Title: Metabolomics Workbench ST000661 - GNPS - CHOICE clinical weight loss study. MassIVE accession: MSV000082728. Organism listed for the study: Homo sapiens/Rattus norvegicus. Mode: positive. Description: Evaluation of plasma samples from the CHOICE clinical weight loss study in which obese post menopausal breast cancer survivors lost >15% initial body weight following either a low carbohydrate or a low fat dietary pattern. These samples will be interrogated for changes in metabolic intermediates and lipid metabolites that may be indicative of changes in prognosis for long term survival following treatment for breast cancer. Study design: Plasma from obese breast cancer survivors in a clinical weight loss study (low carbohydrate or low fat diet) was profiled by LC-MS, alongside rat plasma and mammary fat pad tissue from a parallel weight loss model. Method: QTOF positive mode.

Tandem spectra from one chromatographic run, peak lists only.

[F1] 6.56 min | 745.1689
strong (>30%): 184.0737
medium (5-30%): 125.0006 185.0773
weak (<5%): 186.0775

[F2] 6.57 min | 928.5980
strong (>30%): 734.5688
medium (5-30%): 184.0734 928.5932

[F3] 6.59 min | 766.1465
strong (>30%): 184.0737 625.5154 760.5831
medium (5-30%): 125.0007 496.3309 580.5353
weak (<5%): 86.0959 166.0644 183.9888 184.8547 186.0789 341.3017 577.5212 579.5312 764.1409

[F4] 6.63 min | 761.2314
strong (>30%): 184.0739
medium (5-30%): 125.0004
weak (<5%): 86.0987 758.1740

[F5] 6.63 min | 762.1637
strong (>30%): 184.0738
medium (5-30%): 125.0006 185.0763
weak (<5%): 86.0986 759.1714

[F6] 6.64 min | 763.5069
strong (>30%): 184.0735 185.0763
medium (5-30%): 186.0780 761.1720
weak (<5%): 125.0003 187.0812

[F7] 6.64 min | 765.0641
strong (>30%): 184.0732 185.0769 186.0779 579.5310
medium (5-30%): 125.0001 187.0807 580.5289 762.1815

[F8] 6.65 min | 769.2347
strong (>30%): 184.0733 760.5857
weak (<5%): 124.9998 185.0759

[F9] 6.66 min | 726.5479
strong (>30%): 361.2748 362.2766 363.2815 364.2588 365.2624 366.2676 585.5140
medium (5-30%): 185.1345 203.1763 267.2879 269.2271 484.2930 485.2847 486.2964 584.5091 584.5358 708.5183 724.2072
weak (<5%): 79.0553 91.0534 95.0886 119.0835 120.0947 133.1011 158.1089 202.1801 204.1818 266.2794 270.2316 279.2664 280.2693 287.2301 362.3113 440.2914

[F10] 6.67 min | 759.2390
strong (>30%): 184.0737
medium (5-30%): 185.0772
weak (<5%): 125.0019 740.6204

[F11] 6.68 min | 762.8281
strong (>30%): 184.0739 185.0763
medium (5-30%): 125.0005 186.0778 760.1735
weak (<5%): 86.0989

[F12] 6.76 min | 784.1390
strong (>30%): 184.0740
medium (5-30%): 781.1738
weak (<5%): 125.0006 185.0771 765.6353

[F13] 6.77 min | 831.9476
strong (>30%): 184.0736 648.5708 772.5652 811.6093
medium (5-30%): 124.9994 185.0786 772.5804 772.6144 773.5071 810.6113 813.6382
weak (<5%): 506.3637

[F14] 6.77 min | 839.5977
strong (>30%): 184.0737
medium (5-30%): 125.0000 185.0768 186.0817 652.5704 783.5635 835.5784 835.6110
weak (<5%): 166.0641 654.5484

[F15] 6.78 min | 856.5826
strong (>30%): 797.5163 856.5764
medium (5-30%): 184.0723 673.5129 673.5390
weak (<5%): 184.0835 185.0777

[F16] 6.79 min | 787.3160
strong (>30%): 184.0738
medium (5-30%): 185.0759
weak (<5%): 125.0002

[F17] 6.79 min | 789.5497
strong (>30%): 184.0733 185.0762
medium (5-30%): 186.0777 787.1091
weak (<5%): 125.0004 187.0794

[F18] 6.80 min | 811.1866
strong (>30%): 184.0737
medium (5-30%): 125.0000
weak (<5%): 86.0987 808.0254

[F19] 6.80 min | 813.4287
strong (>30%): 184.0737
medium (5-30%): 185.0763 186.0776
weak (<5%): 125.0007 811.0266

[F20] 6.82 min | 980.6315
strong (>30%): 786.5962
medium (5-30%): 184.0730 980.6292

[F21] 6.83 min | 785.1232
strong (>30%): 184.0741
weak (<5%): 125.0018 185.0776

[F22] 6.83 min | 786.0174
strong (>30%): 184.0739
medium (5-30%): 125.0008 185.0784 784.1160
weak (<5%): 86.0981 166.0616 506.3499 524.3747 603.5296

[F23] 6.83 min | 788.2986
strong (>30%): 184.0739
medium (5-30%): 125.0000 185.0764
weak (<5%): 86.0980 785.1139

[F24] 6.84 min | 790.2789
strong (>30%): 184.0740 185.0778
medium (5-30%): 186.0788 187.0830 787.6014 788.6047
weak (<5%): 124.9997 166.0638 788.4977

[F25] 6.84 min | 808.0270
strong (>30%): 184.0738 786.6082 787.5974 788.6128
medium (5-30%): 124.9983 185.0770 625.5045 749.5146 786.5780
weak (<5%): 86.0996 184.1067 786.6552 787.6355

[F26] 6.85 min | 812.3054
strong (>30%): 184.0737
medium (5-30%): 185.0770
weak (<5%): 86.0990 125.0010 186.0778 809.0313

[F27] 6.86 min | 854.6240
strong (>30%): 184.0738 854.6277
medium (5-30%): 796.6393 836.6179
weak (<5%): 125.0009 524.3774 532.4059

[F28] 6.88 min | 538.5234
strong (>30%): 264.2685 281.0519 282.0519 283.0501 328.9651 505.1060 520.5103 521.1301
medium (5-30%): 147.0682 221.0866 236.2378 252.2673 264.2864 281.0685 326.9622 342.0207 343.0193 417.0240 417.0420 502.4971
weak (<5%): 148.0648 149.0618 207.0297 222.0882 265.0272 266.0127 267.0197 282.2813 299.0760 327.9781 416.0206 416.0508 502.5470

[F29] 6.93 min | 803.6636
strong (>30%): 184.0735 803.6580
medium (5-30%): 745.5912
weak (<5%): 125.0019 437.3139 451.3255 465.3506 662.5565 785.6666

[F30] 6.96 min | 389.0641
strong (>30%): 116.9690 195.0363
medium (5-30%): 371.0540
weak (<5%): 134.9770 152.9922 195.0069 389.0654

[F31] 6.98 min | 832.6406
strong (>30%): 184.0738 649.5164 773.5103 774.5977
medium (5-30%): 185.0777 186.0789 341.3050 773.5421 773.5713 814.6235

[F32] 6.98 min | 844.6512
strong (>30%): 184.0737 786.5989
weak (<5%): 841.9418

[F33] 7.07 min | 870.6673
strong (>30%): 812.6172
medium (5-30%): 184.0741 870.6627
weak (<5%): 813.6182

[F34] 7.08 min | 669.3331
strong (>30%): 264.2701 669.3297
medium (5-30%): 282.2763 652.3115
weak (<5%): 252.2693 295.2950 295.3022 516.4959

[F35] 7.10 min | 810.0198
strong (>30%): 184.0739
medium (5-30%): 626.5834 750.5236
weak (<5%): 125.0005 185.0745 554.3528 624.5674 625.5161 626.5290 750.5658 791.6339 800.6384 807.0592

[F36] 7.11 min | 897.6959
strong (>30%): 897.6949
medium (5-30%): 184.0729 826.6256 839.6268
weak (<5%): 195.0385 346.0148 703.5621 826.6464 839.6736

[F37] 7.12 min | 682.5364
strong (>30%): 337.2715 682.5458
medium (5-30%): 264.2652 311.2402 361.2550 558.5657 647.5289 665.5135
weak (<5%): 67.0576 121.1062 151.1498 201.1644 361.2805 385.2796 647.4966

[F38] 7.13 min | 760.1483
strong (>30%): 184.0738
weak (<5%): 125.0005 741.6243

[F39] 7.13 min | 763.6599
strong (>30%): 184.0742
medium (5-30%): 185.0766 761.1819
weak (<5%): 125.0005

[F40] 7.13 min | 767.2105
strong (>30%): 184.0737 185.0767 763.5980
medium (5-30%): 124.9992 580.5172 763.6249
weak (<5%): 184.8677 506.3678 510.3545
